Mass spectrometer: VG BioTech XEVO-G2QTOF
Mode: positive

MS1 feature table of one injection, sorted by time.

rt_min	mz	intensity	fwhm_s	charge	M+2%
12.74	245.115	7.8e2	2	-	-
12.77	251.137	1.3e3	1	-	-
12.77	284.910	1.2e3	1	-	-
12.77	354.932	1.1e3	1	1	-
12.77	158.117	7.5e2	1	-	-
12.78	647.097	9.3e2	1	-	-
12.78	200.128	8.9e2	1	-	-
12.78	268.947	8.2e2	1	-	-
12.78	411.099	1.4e3	1	1	-
12.78	224.989	1.2e3	1	-	-
12.78	99.512	8.3e2	0	-	-
12.78	99.967	7.7e2	1	-	-
12.78	353.087	7.6e2	1	-	-
12.78	121.065	6.9e2	1	-	-
12.78	132.531	6.7e2	1	-	-
12.78	94.545	6.7e2	2	-	-
12.78	425.152	6.4e2	1	-	-
12.78	73.530	6.2e2	0	-	-
12.78	226.013	5.9e2	1	-	-
12.78	451.155	5.4e2	1	-	-
12.78	313.905	9.8e2	1	-	-
12.78	392.038	5.7e2	1	-	-
12.78	163.039	1.1e3	2	-	-
12.78	127.037	8.2e2	1	-	-
12.78	449.111	7.5e2	1	-	-
12.78	611.154	7.2e2	2	-	-
12.78	145.049	5.8e2	2	-	-
12.79	302.895	1.0e3	1	-	-
12.79	343.926	6.8e2	1	-	-
12.79	303.048	5.5e2	2	-	-
12.79	181.984	6.6e2	1	-	-
12.79	449.101	5.8e2	2	-	-
12.79	95.043	5.6e2	1	-	-
12.79	130.049	1.5e3	2	-	-
12.79	148.059	1.2e3	2	-	-
12.79	220.537	1.1e3	1	-	-
12.79	178.990	1.1e3	3	-	-
12.79	200.024	7.4e2	1	-	-
12.79	137.963	7.4e2	2	-	-
12.79	608.283	6.3e2	1	-	-
12.79	293.886	1.1e3	1	-	-
12.80	141.958	1.5e3	2	-	-
12.80	91.007	7.7e2	2	-	-
12.80	109.521	6.6e2	2	-	-
12.80	167.014	5.4e2	1	-	-
12.80	187.978	9.2e2	1	-	-
12.80	291.888	1.0e3	1	-	-
12.80	89.506	9.7e2	2	-	-
12.80	99.968	6.7e2	1	-	-
12.80	115.963	1.3e3	3	-	-
12.80	195.993	1.1e3	1	-	-
12.80	92.502	6.0e2	1	-	-
12.80	131.533	1.5e3	2	-	-
12.80	114.015	1.0e3	2	-	-
12.80	143.983	6.5e2	1	-	-
12.80	167.012	1.1e3	1	-	-
12.80	154.967	1.0e3	2	-	-
12.80	176.954	6.8e2	2	-	-
12.81	174.956	1.1e3	2	-	-
12.81	125.986	6.9e2	2	-	-
12.81	201.976	1.1e3	2	-	-
12.81	102.033	8.0e2	2	-	-
12.81	99.511	7.2e2	2	-	-
12.81	154.964	6.7e2	3	-	-
12.82	256.917	6.1e2	2	-	-
12.82	137.965	5.4e2	6	-	-
12.83	195.997	7.0e2	1	-	-
12.83	182.980	8.0e2	1	-	-
12.85	154.967	6.2e2	2	-	-
12.86	126.971	1.1e3	3	-	-
12.87	167.998	9.8e2	2	-	-
12.87	154.963	5.7e2	1	1	-
12.87	182.962	1.6e3	3	-	-
12.88	165.982	8.5e2	8	-	-
12.88	182.984	9.6e2	3	-	-
12.88	149.987	9.4e2	3	1	-
12.88	140.951	6.6e2	1	-	-
12.89	195.994	7.0e2	4	-	-
12.89	176.952	6.6e2	1	-	-
12.90	172.956	1.2e3	1	1	98
12.91	284.911	6.2e2	2	-	-
12.92	256.916	9.0e2	3	-	-
12.92	254.914	1.2e3	3	1	-
12.93	249.911	5.6e2	2	-	-
12.94	144.982	5.5e2	3	-	-
12.94	282.910	1.6e3	3	-	-
12.94	182.959	6.3e2	1	-	-
12.95	110.519	7.5e2	1	-	-
12.95	111.521	5.8e2	2	-	-
12.96	109.022	5.6e2	1	-	-
12.97	169.974	9.9e2	2	-	-
12.97	184.985	1.0e3	8	-	-
12.98	110.521	8.4e2	6	-	-
12.98	98.512	6.6e2	2	-	-
13.00	89.506	1.8e3	10	-	-
13.01	165.979	5.7e2	2	-	-
13.03	241.884	8.8e2	1	-	-
13.03	169.977	8.2e2	5	-	-
13.04	199.986	7.4e2	2	-	-
13.04	241.878	5.7e2	1	-	-
13.05	202.952	5.4e2	3	-	-
13.05	154.965	6.2e2	3	-	-
13.06	199.989	5.7e2	2	-	-
13.07	169.978	6.9e2	2	-	-
13.08	159.964	7.1e2	2	-	-
13.09	171.992	1.2e3	7	1	-
13.10	184.986	6.9e2	2	-	-
13.11	169.979	7.1e2	1	-	-
13.12	169.976	8.8e2	1	-	-
13.12	199.988	5.9e2	4	1	-
13.12	156.966	5.6e2	6	-	-
13.15	171.995	1.0e3	1	-	-
13.15	169.977	9.5e2	4	-	-
13.16	184.986	7.9e2	2	-	-
13.16	159.966	5.6e2	4	-	-
13.17	142.960	5.9e2	1	-	-
13.17	171.993	1.2e3	4	-	-
13.18	159.964	8.3e2	1	-	-
13.21	159.964	8.0e2	3	-	-
13.21	169.973	6.8e2	1	-	-
13.22	96.960	6.1e2	2	-	-
13.24	143.959	5.6e2	1	-	-
13.24	169.977	7.3e2	5	-	-
13.25	184.985	6.8e2	5	-	-
13.25	159.966	6.1e2	1	-	-
13.26	128.950	1.6e3	22	-	-
13.26	142.962	5.7e2	2	-	-
13.27	97.969	5.4e2	5	-	-
13.28	186.958	1.8e3	1	-	-
13.30	96.961	5.4e2	1	-	-
13.34	143.958	5.8e2	5	-	-
13.34	171.991	5.6e2	3	-	-
13.35	142.962	5.5e2	2	-	-
13.36	110.020	5.4e2	4	-	-
13.38	97.968	5.7e2	6	-	-
13.43	142.960	5.7e2	3	-	-
13.45	117.933	5.9e2	3	-	-
13.49	139.963	5.8e2	1	-	-
13.52	143.959	7.5e2	13	1	-
13.54	97.967	6.6e2	1	-	-
13.58	159.968	1.0e3	3	-	-
13.61	97.968	5.4e2	3	-	-
13.62	159.964	7.1e2	2	-	-
13.63	145.930	5.5e2	3	-	-
13.67	142.960	6.3e2	6	-	-
13.68	143.959	5.9e2	3	-	-
13.69	163.939	8.3e2	11	-	-
13.73	143.958	6.8e2	5	-	-
13.74	159.968	8.5e2	10	-	-
13.74	163.941	6.1e2	2	-	-
13.75	186.960	8.2e2	1	-	-
13.78	117.934	6.3e2	4	-	-
13.78	159.971	5.4e2	1	-	-
13.79	136.952	5.7e2	4	-	-
13.83	139.963	6.2e2	3	-	-
13.85	97.968	6.2e2	5	-	-
13.86	186.955	8.2e2	3	-	-
13.89	146.936	7.2e2	5	-	-
13.89	159.968	8.3e2	9	-	-
13.90	182.985	9.1e2	8	-	-
13.91	142.959	5.6e2	1	-	-
13.96	146.937	6.9e2	5	-	-
13.96	186.957	7.7e2	2	-	-
13.97	139.963	5.9e2	4	-	-
13.98	182.987	6.7e2	2	-	-
13.99	163.940	8.1e2	7	-	-
14.00	186.957	7.6e2	1	-	-
14.01	186.954	5.7e2	2	-	-
14.06	136.952	5.7e2	3	-	-
14.08	163.940	9.6e2	7	-	-
14.12	117.935	6.6e2	1	-	-
14.18	159.967	6.9e2	3	-	-
14.18	186.955	9.8e2	5	-	-
14.18	182.984	8.2e2	3	-	-
14.21	182.984	6.8e2	8	-	-
14.22	128.950	8.5e2	5	1	-
14.30	186.956	1.3e3	20	-	-
14.36	163.940	1.0e3	11	-	-
14.36	159.968	6.2e2	2	-	-
14.39	117.934	6.4e2	10	-	-
14.39	145.929	5.5e2	7	-	-
14.43	163.936	6.4e2	1	-	-
14.48	159.969	6.2e2	1	-	-
14.50	163.939	8.4e2	5	-	-
14.51	113.966	6.6e2	1	-	-
14.53	159.967	5.5e2	3	-	-
14.58	182.985	6.4e2	1	-	-
14.63	182.985	6.0e2	1	-	-
14.66	143.959	5.5e2	5	-	-
14.76	159.967	5.4e2	5	-	-
14.79	128.951	9.8e2	1	-	-
14.79	118.944	6.2e2	2	-	-
14.79	159.967	6.6e2	2	-	-
14.80	186.956	1.1e3	8	-	-
14.84	128.954	6.1e2	1	-	-
14.84	159.967	5.9e2	2	-	-
14.87	186.958	9.6e2	1	-	-
14.88	128.951	1.1e3	8	-	-
14.88	159.966	5.8e2	3	-	-
14.92	159.970	5.5e2	1	-	-
14.93	186.956	1.1e3	7	-	-
14.95	128.948	7.5e2	1	1	4
